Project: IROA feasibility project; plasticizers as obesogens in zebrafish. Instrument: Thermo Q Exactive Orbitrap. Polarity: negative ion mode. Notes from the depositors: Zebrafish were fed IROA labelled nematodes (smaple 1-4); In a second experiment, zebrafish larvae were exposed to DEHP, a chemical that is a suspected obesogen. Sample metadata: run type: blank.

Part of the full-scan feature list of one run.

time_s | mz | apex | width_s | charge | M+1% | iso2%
250 | 98.024 | 5.1e3 | 2 | - | - | -
251 | 208.917 | 5.1e3 | 5 | - | - | -
251 | 178.977 | 4.6e3 | 3 | - | - | -
252 | 222.947 | 1.1e4 | 1 | - | - | -
252 | 78.959 | 1.0e4 | 1 | - | - | -
252 | 176.961 | 4.8e3 | 12 | - | - | -
252 | 219.893 | 4.7e3 | 2 | - | - | -
252 | 198.894 | 4.6e3 | 1 | - | - | -
252 | 290.947 | 9.9e3 | 5 | - | - | -
253 | 132.030 | 9.2e3 | 3 | - | - | -
253 | 88.902 | 3.3e4 | 2 | - | - | -
253 | 340.937 | 4.9e3 | 2 | - | - | -
253 | 162.988 | 5.3e3 | 3 | - | - | -
253 | 232.914 | 4.6e3 | 3 | - | - | -
254 | 92.007 | 2.8e4 | 9 | - | - | -
254 | 146.946 | 1.2e4 | 4 | - | - | -
254 | 254.884 | 9.8e3 | 3 | - | - | -
254 | 115.015 | 4.8e3 | 3 | - | - | -
254 | 312.895 | 9.1e3 | 1 | - | - | -
254 | 219.893 | 4.5e3 | 3 | - | - | -
254 | 424.920 | 1.6e4 | 2 | - | - | -
254 | 100.988 | 2.9e4 | 5 | - | - | -
255 | 231.978 | 1.1e4 | 1 | - | - | -
255 | 178.957 | 5.8e3 | 12 | - | - | -
255 | 184.970 | 5.1e3 | 5 | - | - | -
255 | 320.886 | 8.4e3 | 3 | - | - | -
255 | 304.914 | 1.1e4 | 1 | - | - | -
256 | 84.009 | 1.5e4 | 11 | - | - | -
256 | 164.957 | 1.1e4 | 5 | - | - | -
256 | 222.936 | 5.2e3 | 3 | - | - | -
256 | 229.916 | 4.5e3 | 5 | - | - | -
256 | 198.894 | 8.4e3 | 4 | - | - | -
256 | 100.985 | 5.1e3 | 4 | - | - | -
256 | 138.965 | 1.1e4 | 1 | - | - | -
256 | 231.931 | 5.1e3 | 5 | - | - | -
257 | 284.917 | 1.5e4 | 9 | - | - | -
257 | 310.931 | 4.9e3 | 8 | - | - | -
257 | 246.970 | 4.6e3 | 8 | - | - | -
257 | 102.948 | 1.1e4 | 4 | - | - | -
257 | 118.992 | 7.7e3 | 11 | - | - | -
258 | 208.947 | 9.9e3 | 1 | - | - | -
258 | 157.978 | 5.2e3 | 2 | - | - | -
258 | 146.946 | 1.1e4 | 1 | - | - | -
258 | 98.024 | 8.7e3 | 3 | - | - | -
258 | 302.898 | 4.9e3 | 4 | - | - | -
258 | 89.076 | 2.6e4 | 2 | - | - | -
258 | 88.901 | 2.6e4 | 1 | - | - | -
259 | 102.020 | 4.7e3 | 2 | - | - | -
259 | 100.988 | 3.0e4 | 13 | - | - | -
259 | 111.973 | 9.1e3 | 6 | - | - | -
259 | 231.894 | 8.8e3 | 1 | - | - | -
259 | 166.924 | 8.6e3 | 4 | - | - | -
260 | 238.891 | 1.5e4 | 14 | - | - | -
261 | 115.015 | 9.1e3 | 4 | - | - | -
261 | 246.944 | 8.3e3 | 3 | - | - | -
261 | 310.931 | 5.2e3 | 3 | - | - | -
261 | 146.946 | 1.3e4 | 4 | - | - | -
261 | 170.941 | 9.1e3 | 2 | - | - | -
261 | 94.980 | 5.5e3 | 7 | - | - | -
261 | 144.976 | 5.2e3 | 5 | - | - | -
261 | 222.937 | 9.6e3 | 3 | - | - | -
261 | 215.010 | 9.6e3 | 4 | - | - | -
261 | 254.884 | 8.6e3 | 2 | - | - | -
262 | 156.963 | 5.0e3 | 3 | - | - | -
262 | 104.953 | 4.9e3 | 2 | - | - | -
262 | 330.922 | 4.7e3 | 3 | - | - | -
262 | 308.915 | 5.4e3 | 6 | - | - | -
262 | 98.024 | 4.9e3 | 2 | - | - | -
262 | 180.899 | 8.5e3 | 5 | - | - | -
263 | 148.025 | 4.9e3 | 6 | - | - | -
263 | 268.953 | 1.1e4 | 2 | - | - | -
263 | 208.917 | 8.8e3 | 10 | - | - | -
264 | 219.893 | 1.0e4 | 1 | - | - | -
264 | 440.885 | 4.8e3 | 4 | - | - | -
264 | 146.946 | 1.1e4 | 4 | - | - | -
264 | 156.962 | 4.8e3 | 1 | - | - | -
264 | 178.958 | 9.4e3 | 2 | - | - | -
264 | 89.988 | 6.7e3 | 3 | - | - | -
264 | 164.957 | 1.4e4 | 3 | - | - | -
265 | 102.949 | 1.2e4 | 4 | - | - | -
265 | 330.923 | 5.1e3 | 4 | - | - | -
265 | 114.019 | 4.9e3 | 12 | - | - | -
265 | 340.937 | 4.8e3 | 6 | - | - | -
265 | 100.985 | 7.5e3 | 14 | - | - | -
265 | 104.953 | 5.2e3 | 4 | - | - | -
265 | 132.868 | 5.1e3 | 2 | - | - | -
265 | 184.970 | 4.5e3 | 4 | - | - | -
266 | 121.030 | 5.1e3 | 5 | - | - | -
266 | 310.931 | 9.4e3 | 2 | - | - | -
266 | 320.886 | 4.8e3 | 4 | - | - | -
266 | 127.015 | 4.7e3 | 2 | - | - | -
267 | 278.980 | 1.2e4 | 3 | - | - | -
267 | 306.944 | 5.2e3 | 4 | - | - | -
268 | 88.900 | 3.8e4 | 2 | - | - | -
268 | 89.075 | 3.6e4 | 2 | - | - | -
268 | 100.988 | 2.9e4 | 10 | - | - | -
268 | 118.987 | 1.5e4 | 4 | - | - | -
268 | 256.955 | 1.2e4 | 3 | - | - | -
268 | 290.948 | 1.1e4 | 3 | - | - | -
268 | 144.976 | 5.2e3 | 5 | - | - | -
